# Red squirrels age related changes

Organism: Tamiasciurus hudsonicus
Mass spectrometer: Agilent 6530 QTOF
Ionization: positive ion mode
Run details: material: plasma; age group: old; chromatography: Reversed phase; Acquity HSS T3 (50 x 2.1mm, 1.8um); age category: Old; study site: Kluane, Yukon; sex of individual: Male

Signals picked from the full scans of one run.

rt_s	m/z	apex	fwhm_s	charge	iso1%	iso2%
1415	926.757	3.7e3	17	-	-	-
1415	420.774	3.4e3	5	-	-	-
1415	927.744	3.1e3	22	-	-	-
1415	873.745	3.0e3	7	-	-	-
1415	139.984	2.9e3	38	-	-	-
1416	824.579	1.5e4	6	1	53	-
1416	933.722	1.4e4	15	1	59	-
1416	907.768	8.6e3	23	-	-	-
1416	912.612	7.7e3	3	-	-	-
1416	717.554	5.3e3	6	1	60	-
1416	951.741	3.2e3	19	1	74	-
1416	849.693	1.4e4	22	-	-	-
1416	917.717	9.7e3	29	1	66	33
1416	271.680	8.2e3	3	-	-	-
1416	547.336	6.0e3	3	-	-	-
1416	931.751	5.9e3	7	-	-	-
1416	723.506	5.3e3	3	1	54	-
1416	501.353	5.0e3	4	1	39	-
1416	565.307	4.2e3	4	1	35	-
1416	909.780	4.0e3	21	-	-	-
1416	251.166	3.6e3	3	-	-	-
1416	862.569	3.3e3	3	-	-	-
1416	890.627	2.9e3	3	-	-	-
1417	756.559	6.4e3	4	1	57	44
1417	734.575	5.0e3	4	1	44	-
1417	167.010	4.9e3	31	-	-	-
1417	707.567	4.0e3	6	-	-	-
1417	143.030	3.5e3	60	-	-	-
1417	808.574	3.3e3	18	-	-	-
1417	930.765	3.1e3	14	-	-	-
1417	893.725	2.9e3	17	-	-	-
1417	595.430	3.9e3	9	1	43	42
1417	205.988	3.4e3	44	-	-	-
1418	463.378	6.8e3	9	1	43	-
1418	673.576	5.6e3	8	-	-	-
1418	775.571	3.9e3	4	-	-	-
1418	425.341	9.1e3	3	-	-	-
1418	826.594	8.5e3	17	1	50	-
1418	385.348	6.8e3	3	1	32	-
1418	752.530	3.2e3	9	1	66	-
1418	182.630	3.2e3	3	-	-	-
1419	323.294	7.7e3	4	1	25	-
1419	181.125	5.6e3	3	-	-	-
1419	694.505	3.7e3	3	1	62	-
1419	655.492	3.7e3	6	-	-	-
1419	567.373	3.4e3	3	-	-	-
1419	772.550	4.2e3	7	-	-	-
1420	451.285	1.1e4	3	1	31	-
1420	357.251	9.5e3	5	2	47	-
1420	705.555	9.0e3	4	1	51	19
1420	850.695	9.0e3	22	-	-	-
1420	864.577	8.5e3	4	-	-	-
1420	169.984	6.7e3	43	-	-	-
1420	351.258	5.8e3	4	1	27	-
1420	410.257	3.9e3	3	-	-	-
1420	727.538	3.8e3	4	-	-	-
1420	392.284	3.5e3	4	-	-	-
1420	796.551	9.4e3	4	1	48	-
1420	748.548	5.2e3	5	-	-	-
1420	818.540	4.8e3	2	1	52	-
1420	749.542	3.9e3	6	-	-	-
1420	144.969	3.0e3	7	-	-	-
1420	891.719	3.0e3	5	-	-	-
1421	878.731	1.7e4	22	-	-	-
1421	173.961	8.2e3	46	-	-	-
1421	891.727	3.0e3	14	-	-	-
1421	99.969	1.8e4	31	-	-	-
1421	116.986	6.6e3	30	-	-	-
1421	457.366	4.8e3	3	1	35	-
1421	517.388	4.7e3	8	-	-	-
1421	734.562	3.4e3	3	1	59	-
1421	188.979	3.1e3	30	-	-	-
1421	144.972	2.9e3	10	-	-	-
1422	439.358	4.7e3	4	1	37	-
1422	908.772	4.2e3	19	-	-	-
1422	929.757	4.0e3	15	-	-	-
1422	566.421	3.8e3	3	-	-	-
1422	851.685	3.2e3	6	-	-	-
1422	473.362	3.1e3	7	-	-	-
1422	630.449	1.2e4	4	1	37	-
1422	555.371	1.1e4	3	1	39	-
1422	521.361	8.5e3	3	1	40	14
1422	935.731	7.7e3	21	1	51	-
1422	174.958	7.3e3	24	-	-	-
1422	931.743	5.5e3	10	-	-	-
1422	678.516	3.5e3	3	-	-	-
1423	140.995	1.6e4	31	-	-	-
1423	101.965	7.3e3	30	-	-	-
1423	539.377	6.9e3	3	1	30	-
1423	899.731	5.0e3	23	-	-	-
1423	900.762	4.1e3	9	-	-	-
1423	323.711	2.9e3	4	-	-	-
1423	924.797	5.9e3	19	-	-	-
1423	925.760	5.8e3	10	-	-	-
1423	712.528	4.6e3	7	1	64	-
1423	953.747	3.5e3	19	1	68	69
1424	740.565	1.2e4	3	1	45	-
1424	437.360	6.2e3	3	-	-	-
1424	718.582	5.0e3	3	1	74	-
1424	176.953	4.7e3	23	-	-	-
